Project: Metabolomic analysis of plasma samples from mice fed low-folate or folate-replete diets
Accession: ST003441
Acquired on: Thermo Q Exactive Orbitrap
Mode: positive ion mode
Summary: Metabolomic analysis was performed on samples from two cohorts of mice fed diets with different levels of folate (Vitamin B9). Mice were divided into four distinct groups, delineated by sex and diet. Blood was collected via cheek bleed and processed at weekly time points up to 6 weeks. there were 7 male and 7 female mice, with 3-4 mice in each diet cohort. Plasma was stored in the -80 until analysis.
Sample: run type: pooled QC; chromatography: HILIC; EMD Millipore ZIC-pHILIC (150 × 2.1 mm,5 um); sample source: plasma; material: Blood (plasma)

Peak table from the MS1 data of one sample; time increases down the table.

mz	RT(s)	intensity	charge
251.000	566	7.4e4	-
576.193	567	2.6e5	-
316.982	567	2.1e5	-
484.107	567	1.8e5	-
105.954	567	1.4e5	-
652.345	567	1.4e5	-
251.036	567	1.3e5	-
420.015	567	1.1e5	-
273.018	567	7.5e4	-
653.606	568	1.7e5	-
87.055	568	1.7e5	-
185.960	568	1.5e5	-
142.086	568	1.4e5	-
803.409	568	1.2e5	-
360.150	568	1.2e5	-
217.107	568	1.1e5	-
209.979	568	1.1e5	-
167.049	568	9.8e4	-
230.045	570	9.6e4	-
237.196	570	8.4e4	-
176.103	571	2.6e5	-
710.880	571	1.6e5	-
318.939	571	1.1e5	-
219.134	571	1.1e5	-
708.182	572	1.6e5	-
226.116	572	7.6e4	-
683.178	573	1.8e5	-
652.387	574	8.0e4	-
716.377	574	6.5e4	-
710.739	576	1.3e5	-
212.116	576	8.4e4	-
272.151	576	8.3e4	-
143.082	576	7.2e4	-
250.988	576	5.8e4	-
139.018	577	9.0e4	-
708.421	578	8.4e4	-
244.933	578	6.8e4	-
186.944	578	5.8e4	-
227.114	579	2.6e5	-
744.629	579	1.6e5	-
803.291	579	1.4e5	-
744.775	579	9.0e4	-
683.132	579	7.5e4	-
275.103	579	7.0e4	-
246.134	579	5.7e4	-
968.475	580	1.5e5	-
212.179	580	1.4e5	-
193.159	582	6.2e4	-
434.038	582	6.0e4	-
606.942	583	2.1e5	3
758.774	583	1.1e5	-
240.142	583	9.2e4	-
899.918	583	8.9e4	-
87.044	583	7.3e4	-
126.055	583	6.5e4	-
270.148	583	5.3e4	-
124.039	583	4.4e4	-
215.103	584	5.9e4	-
288.075	585	1.1e5	-
160.097	585	9.0e4	-
175.119	585	6.4e4	-
100.112	585	5.8e4	-
399.144	586	2.1e5	-
898.917	586	2.0e5	2
204.135	586	2.0e5	-
123.964	586	1.5e5	-
190.098	586	8.2e4	-
330.073	586	6.4e4	-
76.039	588	2.7e5	-
150.014	588	2.6e5	-
175.071	588	2.3e5	-
744.726	588	2.1e5	-
157.084	588	8.6e4	-
127.050	588	7.4e4	-
209.069	588	7.2e4	-
202.069	588	6.4e4	-
236.082	588	5.6e4	-
121.966	589	2.7e5	-
110.057	589	2.7e5	-
172.097	589	1.0e5	-
331.002	589	8.2e4	-
213.160	589	6.7e4	-
203.223	590	2.5e5	-
212.176	590	2.2e5	-
88.039	590	1.4e5	-
113.090	590	5.3e4	-
781.711	591	1.7e5	-
219.174	591	9.8e4	-
251.000	591	8.0e4	-
159.069	592	1.3e5	-
170.093	592	7.7e4	-
98.071	592	6.5e4	-
89.055	594	1.4e5	-
158.093	594	1.4e5	-
758.662	594	1.1e5	-
99.055	594	8.9e4	-
107.065	594	8.7e4	-
151.112	594	6.4e4	-
133.097	595	2.4e5	-
130.098	595	2.0e5	-
159.071	595	1.7e5	-
192.024	595	1.6e5	-
159.130	595	1.2e5	-
126.066	595	1.2e5	-
751.395	595	1.1e5	-
176.165	595	8.9e4	-
175.090	595	8.6e4	-
249.108	596	1.8e5	-
823.014	596	1.5e5	-
710.785	596	1.2e5	-
254.080	596	1.1e5	-
181.058	596	1.1e5	-
164.092	596	8.5e4	-
393.290	596	7.3e4	-
70.065	597	3.1e5	-
200.103	597	2.9e5	-
160.074	597	2.1e5	-
387.190	597	1.9e5	-
409.172	597	1.3e5	-
142.050	597	1.0e5	-
653.694	597	9.6e4	-
199.082	597	9.4e4	-
708.230	597	8.6e4	-
216.057	597	8.0e4	-
177.101	598	2.7e5	-
710.830	598	1.7e5	-
237.911	598	1.6e5	-
166.123	598	7.6e4	-
138.055	598	5.5e4	-
103.955	600	2.7e5	-
190.050	600	1.2e5	-
167.082	600	7.4e4	-
272.150	600	7.1e4	-
285.119	601	1.2e5	-
212.033	602	1.1e5	-
781.863	602	1.0e5	-
169.134	602	8.1e4	-
781.812	603	1.2e5	-
873.427	603	1.1e5	-
98.060	603	9.1e4	-
117.066	603	6.0e4	-
121.029	603	5.5e4	-
199.169	604	1.2e5	-
134.045	604	1.1e5	-
122.006	604	5.1e4	-
139.055	606	2.7e5	-
144.928	606	2.0e5	-
183.019	606	1.2e5	-
128.071	606	9.3e4	-
219.195	606	8.6e4	-
322.910	607	1.1e5	-
195.123	607	7.3e4	-
330.073	607	6.7e4	-
74.096	608	2.9e5	-
744.632	608	1.2e5	-
101.071	608	7.4e4	-
215.103	608	6.2e4	-
365.105	609	2.8e5	-
195.003	609	9.5e4	-
710.875	609	8.2e4	-
193.159	609	7.8e4	-
172.097	609	6.9e4	-
439.210	609	6.8e4	-
151.050	609	6.7e4	-
249.185	609	6.7e4	-
212.115	609	6.6e4	-
210.899	609	5.9e4	-
135.107	609	5.8e4	-
243.109	610	1.9e5	-
98.984	610	8.3e4	-
192.131	610	7.1e4	-
853.495	610	6.8e4	-
167.107	610	5.8e4	-
246.134	610	5.4e4	-
308.091	612	2.2e5	-
822.908	612	1.2e5	-
166.071	612	7.4e4	-
151.112	612	7.4e4	-
143.082	612	7.3e4	-
162.929	612	6.7e4	-
202.069	612	5.9e4	-
169.097	613	5.4e4	-
462.146	613	5.1e4	-
277.095	613	4.7e4	-
676.127	614	8.9e4	-
421.173	614	8.7e4	-
129.139	614	5.6e4	-
151.087	614	5.4e4	-
168.102	614	5.0e4	-
118.065	615	6.1e4	-
100.039	615	5.5e4	-
286.151	616	3.1e5	-
178.134	616	1.2e5	-
803.349	616	1.1e5	-
128.082	616	8.5e4	-
97.040	616	6.5e4	-
368.883	618	7.3e4	-
212.164	618	5.9e4	-
218.936	619	1.1e5	-
406.202	619	8.6e4	-
